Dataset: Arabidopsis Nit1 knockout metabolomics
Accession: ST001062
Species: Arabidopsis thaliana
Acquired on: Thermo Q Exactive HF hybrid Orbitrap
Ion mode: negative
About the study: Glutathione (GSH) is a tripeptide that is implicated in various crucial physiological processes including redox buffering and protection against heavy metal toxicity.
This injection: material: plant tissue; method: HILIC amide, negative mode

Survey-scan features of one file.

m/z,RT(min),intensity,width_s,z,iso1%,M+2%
347.026,1.16,1.7e6,2,-,-,-
103.002,1.16,1.1e6,2,-,-,-
89.023,1.16,1.0e6,2,-,-,-
363.931,1.16,9.7e5,2,-,-,-
365.927,1.16,7.3e5,2,-,-,-
100.003,1.16,7.2e5,2,-,-,-
166.896,1.16,4.7e5,2,-,-,-
112.984,1.16,4.3e5,10,-,-,-
182.009,1.16,3.6e5,2,-,-,-
219.014,1.16,3.4e5,2,-,-,-
71.013,1.16,3.2e5,2,-,-,-
139.998,1.16,3.1e5,2,-,-,-
111.008,1.16,3.0e5,2,-,-,-
360.862,1.16,2.7e5,2,-,-,-
362.859,1.16,2.4e5,2,-,-,-
540.152,1.17,3.7e5,2,1,33,-
149.968,1.17,3.6e5,2,-,-,-
576.129,1.18,5.4e5,2,1,33,33
586.158,1.18,4.3e5,2,1,31,-
129.055,1.18,2.3e5,3,-,-,-
603.148,1.18,2.1e5,2,-,-,-
208.969,1.19,7.9e5,2,-,-,-
177.991,1.19,5.6e5,2,-,-,-
427.237,1.19,5.3e5,2,-,-,-
419.067,1.19,4.6e5,2,-,-,-
540.228,1.19,4.5e5,2,1,31,-
121.028,1.19,3.3e5,2,-,-,-
257.176,1.19,2.5e5,2,-,-,-
385.130,1.19,2.2e5,2,-,-,-
108.019,1.19,1.9e6,2,-,-,-
411.057,1.19,1.8e6,2,1,18,-
68.013,1.19,8.2e5,5,-,-,-
343.213,1.19,6.2e5,2,-,-,-
155.873,1.19,3.2e5,6,-,-,-
132.867,1.19,2.8e5,5,-,-,-
167.034,1.20,2.1e6,2,1,7,-
208.850,1.20,8.5e5,2,-,-,-
206.852,1.20,7.4e5,2,-,-,-
160.841,1.20,7.1e5,2,-,-,-
255.822,1.20,6.3e5,2,-,-,-
151.039,1.20,5.8e5,2,-,-,-
187.860,1.20,5.1e5,2,-,-,-
112.039,1.20,3.2e5,2,-,-,-
168.029,1.20,3.1e5,2,-,-,-
189.857,1.20,2.7e5,5,-,-,-
146.938,1.20,2.7e5,11,-,-,-
183.848,1.20,2.7e5,2,-,-,-
210.847,1.20,2.3e5,2,-,-,-
370.070,1.21,2.3e6,2,1,17,33
334.094,1.21,1.5e6,3,1,18,-
397.089,1.21,1.2e6,2,1,16,-
270.208,1.21,1.1e6,2,-,-,-
243.160,1.21,4.9e5,2,-,-,-
254.031,1.21,4.8e5,2,-,-,-
380.099,1.21,4.7e5,3,1,17,-
274.072,1.21,3.6e5,2,-,-,-
101.933,1.21,3.5e5,10,-,-,-
290.008,1.21,3.5e5,2,-,-,-
85.028,1.21,2.6e5,2,-,-,-
242.082,1.21,2.6e5,2,1,18,-
241.074,1.21,2.5e5,2,-,-,-
327.933,1.22,2.4e6,2,1,7,-
381.943,1.22,1.5e6,1,-,-,-
61.987,1.22,3.5e6,3,-,-,-
271.844,1.22,2.4e6,1,-,-,-
299.875,1.22,1.9e6,2,-,-,-
316.739,1.22,1.6e6,2,-,-,-
344.713,1.22,1.3e6,2,-,-,-
226.830,1.22,9.2e5,2,-,-,-
380.714,1.22,8.1e5,2,-,-,-
318.738,1.22,7.9e5,2,-,-,-
253.810,1.22,4.1e5,2,-,-,-
296.953,1.22,4.0e5,2,-,-,-
245.804,1.22,2.6e5,2,-,-,-
129.935,1.22,2.3e5,3,-,-,-
381.679,1.22,2.2e5,2,-,-,-
100.932,1.23,3.1e6,10,-,-,-
330.062,1.23,8.9e5,2,1,17,-
144.922,1.23,8.4e5,10,-,-,-
187.051,1.23,8.4e5,2,-,-,-
115.920,1.23,8.2e5,9,-,-,-
252.778,1.23,7.6e5,2,-,-,-
213.963,1.23,6.7e5,1,-,-,-
254.775,1.23,5.6e5,2,-,-,-
379.683,1.23,4.6e5,2,-,-,-
119.906,1.23,3.9e5,3,-,-,-
287.747,1.23,3.7e5,3,-,-,-
77.792,1.23,3.5e5,2,-,-,-
347.758,1.23,3.5e5,2,-,-,-
163.897,1.23,2.9e5,3,-,-,-
279.797,1.23,2.8e5,2,-,-,-
173.925,1.23,2.7e5,3,-,-,-
183.012,1.23,2.7e5,3,-,-,-
623.346,1.23,2.5e5,2,1,23,-
637.361,1.23,2.4e5,2,-,-,-
207.836,1.23,2.2e5,2,-,-,-
315.182,1.24,1.5e6,2,-,-,-
196.976,1.24,1.3e6,2,-,-,-
293.070,1.24,1.1e6,1,-,-,-
160.841,1.24,9.2e5,2,-,-,-
162.838,1.24,8.1e5,2,-,-,-
255.822,1.24,7.2e5,2,-,-,-
257.819,1.24,6.8e5,2,-,-,-
224.803,1.24,4.8e5,2,-,-,-
187.860,1.24,4.5e5,2,-,-,-
169.040,1.24,4.4e5,3,-,-,-
164.835,1.24,3.0e5,2,-,-,-
226.801,1.24,2.9e5,3,-,-,-
183.006,1.24,2.8e5,2,-,-,-
259.816,1.24,2.4e5,2,-,-,-
101.023,1.25,3.4e6,3,1,4,-
167.038,1.25,1.3e6,2,-,-,-
199.804,1.25,5.6e5,3,-,-,-
240.996,1.25,5.5e5,2,-,-,-
171.065,1.25,4.2e5,2,-,-,-
229.144,1.25,3.9e5,2,-,-,-
315.030,1.25,3.5e5,2,-,-,-
153.868,1.25,3.0e5,2,-,-,-
169.958,1.25,2.9e5,1,-,-,-
91.002,1.25,1.8e6,9,-,-,-
197.807,1.25,1.2e6,2,-,-,-
510.141,1.25,1.0e6,4,1,30,-
314.013,1.25,9.3e5,1,-,-,-
195.810,1.25,8.4e5,3,-,-,-
134.894,1.25,4.3e5,3,-,-,-
173.071,1.25,3.2e5,2,-,-,-
353.088,1.25,2.2e5,2,-,-,-
215.019,1.26,9.2e5,2,-,-,-
624.134,1.26,5.4e5,2,-,-,-
261.025,1.26,3.6e5,2,-,-,-
187.024,1.26,2.7e5,2,-,-,-
693.260,1.27,2.3e6,2,1,38,-
185.035,1.27,1.1e6,2,-,-,-
508.995,1.27,1.1e6,2,1,15,-
289.020,1.27,5.4e5,3,-,-,-
115.039,1.27,4.7e5,2,-,-,-
819.528,1.27,3.8e5,2,1,32,-
127.039,1.27,3.6e5,4,-,-,-
123.769,1.27,3.4e5,2,-,-,-
556.146,1.28,1.8e6,2,1,29,3
679.244,1.28,8.3e5,2,1,42,-
233.082,1.28,2.7e5,2,-,-,-
449.071,1.28,2.3e5,3,-,-,-
173.008,1.28,2.5e6,2,1,9,-
337.093,1.28,2.4e6,2,1,16,-
281.067,1.28,1.1e6,2,-,-,-
215.129,1.28,9.7e5,2,-,-,-
95.270,1.28,9.1e5,2,-,-,-
240.000,1.28,5.9e5,2,-,-,-
416.193,1.28,5.4e5,2,-,-,-
277.072,1.28,4.9e5,2,-,-,-
546.118,1.28,4.8e5,4,1,26,-
95.272,1.28,4.8e5,2,-,-,-
198.040,1.28,4.1e5,2,-,-,-
83.013,1.28,3.1e5,2,-,-,-
319.083,1.28,3.0e5,3,-,-,-
300.922,1.28,2.9e5,2,-,-,-
127.003,1.28,2.2e5,4,-,-,-
155.873,1.28,2.2e5,4,-,-,-
573.141,1.28,2.2e5,6,-,-,-
208.985,1.29,3.9e6,2,1,9,32
175.024,1.29,3.3e6,2,-,-,-
236.005,1.29,2.3e6,2,1,7,-
100.932,1.29,2.2e6,5,-,-,-
99.008,1.29,2.2e6,2,-,-,-
791.497,1.29,2.1e6,2,1,51,16
163.039,1.29,1.7e6,3,1,9,-
122.035,1.29,1.3e6,1,-,-,-
111.008,1.29,1.2e6,2,-,-,-
85.028,1.29,9.8e5,2,-,-,-
190.050,1.29,7.5e5,2,1,8,-
347.026,1.29,6.6e5,2,-,-,-
71.012,1.29,6.6e5,2,-,-,-
115.920,1.29,5.8e5,5,-,-,-
132.867,1.29,4.2e5,3,-,-,-
157.013,1.29,2.7e5,3,-,-,-
479.147,1.29,2.5e5,2,-,-,-
275.041,1.29,2.3e5,2,-,-,-
91.054,1.29,2.2e5,3,-,-,-
334.093,1.30,1.2e6,2,1,23,-
229.035,1.30,9.5e5,2,-,-,-
380.099,1.30,7.3e5,2,-,-,-
113.023,1.30,4.6e5,2,-,-,-
131.034,1.30,3.1e5,2,-,-,-
196.976,1.30,2.4e5,3,-,-,-
283.137,1.30,2.2e5,3,-,-,-
169.013,1.30,2.2e5,2,-,-,-
325.079,1.31,2.0e6,2,-,-,-
157.050,1.31,1.8e6,2,-,-,-
395.065,1.31,1.4e6,2,1,16,29
174.016,1.31,1.3e6,2,-,-,-
359.089,1.31,1.1e6,2,-,-,-
115.003,1.31,8.8e5,3,-,-,-
236.096,1.31,8.8e5,2,-,-,-
197.807,1.31,7.9e5,2,-,-,-
422.085,1.31,6.0e5,1,-,-,-
586.158,1.31,5.9e5,2,1,30,-
189.066,1.31,5.8e5,2,-,-,-
287.150,1.31,4.6e5,2,-,-,-
149.023,1.31,3.4e5,3,-,-,-
473.082,1.31,3.1e5,1,-,-,-
113.060,1.31,3.0e5,3,-,-,-
98.024,1.31,2.3e5,3,-,-,-
128.982,1.31,1.7e6,2,1,6,-
131.070,1.31,2.4e5,4,-,-,-
228.160,1.32,2.9e6,2,1,9,-
519.115,1.32,2.8e6,2,1,27,5
201.113,1.32,1.2e6,2,-,-,-
132.867,1.32,3.8e5,2,-,-,-
225.113,1.33,2.1e6,2,1,10,-
440.066,1.33,9.4e5,2,1,17,-
572.142,1.33,7.9e5,2,-,-,-
379.068,1.33,6.5e5,2,1,20,-
364.076,1.33,6.0e5,2,-,-,-
126.952,1.33,5.1e5,2,-,-,-
121.028,1.33,4.0e5,3,-,-,-
104.265,1.33,3.0e5,2,-,-,-
134.864,1.33,2.8e5,5,-,-,-
193.013,1.33,2.3e5,2,-,-,-
524.142,1.34,2.2e6,2,1,25,-
547.110,1.34,8.5e5,2,1,29,-
95.270,1.34,6.6e5,2,-,-,-
106.772,1.34,5.5e5,2,-,-,-
95.272,1.34,3.5e5,2,-,-,-
235.055,1.34,3.4e5,2,-,-,-
106.774,1.34,2.8e5,2,-,-,-
205.044,1.34,1.9e6,2,-,-,-
448.086,1.34,1.2e6,2,-,-,-
370.070,1.34,1.2e6,1,-,-,-
171.056,1.34,7.5e5,2,-,-,-
189.003,1.34,6.9e5,6,-,-,-
198.056,1.34,5.9e5,1,-,-,-
316.083,1.34,5.5e5,1,-,-,-
144.045,1.34,5.0e5,2,-,-,-
214.051,1.34,3.0e5,1,-,-,-
320.902,1.35,3.4e6,2,-,-,-
173.081,1.35,3.0e6,2,-,-,-
242.082,1.35,2.6e6,2,1,18,-
138.055,1.35,2.4e6,2,-,-,-
519.933,1.35,2.3e6,1,-,-,-
315.029,1.35,1.7e6,2,-,-,-
214.145,1.35,1.4e6,2,-,-,-
479.147,1.35,1.2e6,2,1,32,-
279.091,1.35,1.0e6,2,-,-,-
142.050,1.35,9.8e5,3,-,-,-
221.028,1.35,8.9e5,2,-,-,-
113.995,1.35,8.3e5,2,-,-,-
220.061,1.35,7.6e5,2,-,-,-
509.157,1.35,6.9e5,2,-,-,-
686.174,1.35,6.2e5,1,-,-,-
96.959,1.35,5.2e5,2,-,-,-
639.184,1.35,5.1e5,2,-,-,-
257.030,1.35,5.1e5,1,-,-,-
159.065,1.35,4.1e5,3,-,-,-
372.067,1.35,3.3e5,3,-,-,-
255.088,1.35,3.0e5,3,-,-,-
269.103,1.35,2.7e5,3,-,-,-
341.179,1.35,2.5e5,2,-,-,-
139.006,1.35,2.5e5,2,-,-,-
258.077,1.35,2.5e5,2,-,-,-
181.991,1.35,2.3e5,2,-,-,-
186.113,1.36,3.1e6,2,1,9,-
413.040,1.36,2.1e6,1,-,-,-
343.078,1.36,1.7e6,2,-,-,-
230.082,1.36,2.8e5,2,-,-,-
72.992,1.36,3.6e6,1,-,-,-
314.013,1.36,3.2e6,2,-,-,-
207.012,1.36,2.8e6,1,-,-,-
129.018,1.36,2.4e6,1,-,-,-
505.111,1.36,2.4e6,1,-,-,-
147.048,1.36,2.3e6,1,-,-,-
145.013,1.36,2.0e6,2,1,4,-
111.008,1.36,1.7e6,1,-,-,-
286.072,1.36,1.6e6,1,-,-,-
216.066,1.36,1.5e6,2,-,-,-
71.013,1.36,1.5e6,1,-,-,-
204.066,1.36,1.4e6,1,-,-,-
365.054,1.36,1.4e6,1,-,-,-
316.031,1.36,1.4e6,2,-,-,-
392.074,1.36,1.4e6,1,1,26,-
325.079,1.36,1.3e6,1,-,-,-
174.016,1.36,1.3e6,2,-,-,-
87.007,1.36,1.3e6,2,-,-,-
142.998,1.36,1.3e6,1,-,-,-
329.078,1.36,1.2e6,1,-,-,-
237.994,1.36,1.2e6,1,-,-,-
124.990,1.36,1.2e6,1,-,-,-
186.055,1.36,1.1e6,2,-,-,-
231.014,1.36,1.1e6,1,-,-,-
199.006,1.36,1.1e6,1,-,-,-
112.987,1.36,9.7e5,1,-,-,-
375.084,1.36,7.7e5,1,-,-,-
87.522,1.36,7.3e5,2,-,-,-
260.093,1.36,7.1e5,1,-,-,-
253.047,1.36,7.0e5,1,-,-,-
127.003,1.36,6.5e5,1,-,-,-
277.020,1.36,6.5e5,1,-,-,-
154.998,1.36,6.2e5,1,-,-,-
89.023,1.36,6.2e5,2,-,-,-
449.135,1.36,6.0e5,2,-,-,-
253.075,1.36,5.7e5,1,-,-,-
188.071,1.36,5.0e5,1,-,-,-
83.013,1.36,4.9e5,1,-,-,-
203.019,1.36,4.9e5,1,-,-,-
76.020,1.36,3.9e5,1,-,-,-
240.051,1.36,3.8e5,2,-,-,-
87.523,1.36,3.6e5,2,-,-,-
174.055,1.36,3.1e5,4,-,-,-
276.088,1.36,3.0e5,2,-,-,-
74.990,1.36,2.6e5,1,-,-,-
281.106,1.36,2.6e5,2,-,-,-
156.029,1.36,2.6e5,2,-,-,-
256.046,1.36,2.5e5,2,-,-,-
84.008,1.36,2.4e5,1,-,-,-
281.139,1.36,2.3e5,2,-,-,-
141.018,1.36,2.2e5,1,-,-,-
302.067,1.36,2.2e5,2,-,-,-
185.009,1.36,2.2e5,2,-,-,-
418.076,1.37,1.7e6,2,-,-,-
245.030,1.37,1.4e6,2,-,-,-
95.024,1.37,1.4e6,2,-,-,-
200.071,1.37,1.3e6,2,1,12,-
139.003,1.37,9.2e5,2,-,-,-
429.104,1.37,7.9e5,2,-,-,-
447.141,1.37,7.4e5,2,-,-,-
389.125,1.37,7.1e5,2,-,-,-
142.065,1.37,6.5e5,2,-,-,-
383.098,1.37,5.6e5,2,-,-,-
172.097,1.37,5.6e5,2,-,-,-
307.046,1.37,5.5e5,2,-,-,-
320.078,1.37,5.4e5,2,-,-,-
191.019,1.37,4.8e5,2,-,-,-
363.065,1.37,4.5e5,1,-,-,-
349.057,1.37,4.4e5,1,-,-,-
305.070,1.37,3.8e5,8,-,-,-
419.135,1.37,3.3e5,2,-,-,-
403.044,1.38,1.8e6,2,-,-,-
451.029,1.38,1.6e6,2,1,22,33
397.089,1.38,1.2e6,2,1,30,-
405.041,1.38,5.1e5,2,-,-,-
481.060,1.38,4.6e5,1,-,-,-
259.046,1.38,4.3e5,2,-,-,-
743.488,1.38,3.4e6,2,1,40,-
205.035,1.38,2.2e6,2,1,10,-
745.504,1.38,1.6e6,2,-,-,-
747.518,1.38,6.1e5,2,1,31,-
749.535,1.38,6.1e5,2,1,29,-
65.686,1.38,5.9e5,2,-,-,-
654.169,1.38,3.0e5,2,-,-,-
418.100,1.41,3.6e6,2,1,17,3
295.082,1.41,3.6e6,2,1,16,-
401.109,1.41,2.8e6,2,1,17,4
355.104,1.41,1.7e6,2,1,17,-
383.074,1.41,1.2e6,2,1,17,-
251.093,1.41,1.2e6,2,1,14,-
352.086,1.41,9.2e5,2,1,18,-
128.982,1.41,8.5e5,2,-,-,-
366.083,1.41,7.8e5,2,-,-,-
231.932,1.41,7.5e5,14,-,-,-
439.065,1.41,7.3e5,3,1,17,29
356.055,1.41,4.6e5,3,1,16,31
190.928,1.41,4.2e5,33,-,-,-
146.938,1.41,4.0e5,31,-,-,-
382.097,1.41,3.6e5,2,-,-,-
427.147,1.41,2.8e5,2,-,-,-
254.015,1.41,2.5e5,2,-,-,-
231.014,1.41,2.2e6,2,1,10,-
391.081,1.41,1.8e6,3,1,18,28
203.019,1.41,1.2e6,2,1,8,-
132.867,1.41,7.0e5,6,-,-,-
116.927,1.41,5.6e5,4,-,-,-
294.011,1.41,2.9e5,2,-,-,-
279.011,1.42,9.7e5,3,1,6,-
266.992,1.42,3.5e5,2,-,-,-
99.008,1.43,2.3e6,3,1,4,-
112.987,1.43,1.9e6,2,1,5,-
216.015,1.43,1.6e6,4,1,7,-
251.992,1.43,1.6e6,2,1,9,33
347.026,1.43,8.0e5,2,-,-,-
236.005,1.43,8.0e5,4,1,5,-
277.123,1.43,6.3e5,3,1,11,-
398.092,1.43,5.5e5,4,1,17,-
219.077,1.43,4.6e5,3,1,12,-
187.860,1.43,3.8e5,6,-,-,-
313.100,1.43,3.8e5,3,-,-,-
85.028,1.43,3.7e5,3,-,-,-
340.119,1.43,3.3e5,3,1,10,-
434.069,1.43,2.6e5,4,1,21,30
205.061,1.44,3.2e6,3,1,12,1
302.027,1.44,1.3e6,3,1,10,-
162.838,1.44,5.2e5,12,-,-,-
322.993,1.44,3.5e5,3,-,-,-
275.008,1.44,2.5e5,3,-,-,-
98.024,1.45,1.3e6,3,1,3,-
160.841,1.45,5.8e5,12,-,-,-
165.022,1.45,4.0e5,3,-,-,-
116.927,1.45,9.2e5,6,-,-,-
417.060,1.45,4.6e5,7,1,19,38
256.990,1.45,2.5e5,2,-,-,-
187.941,1.45,2.2e5,15,-,-,-
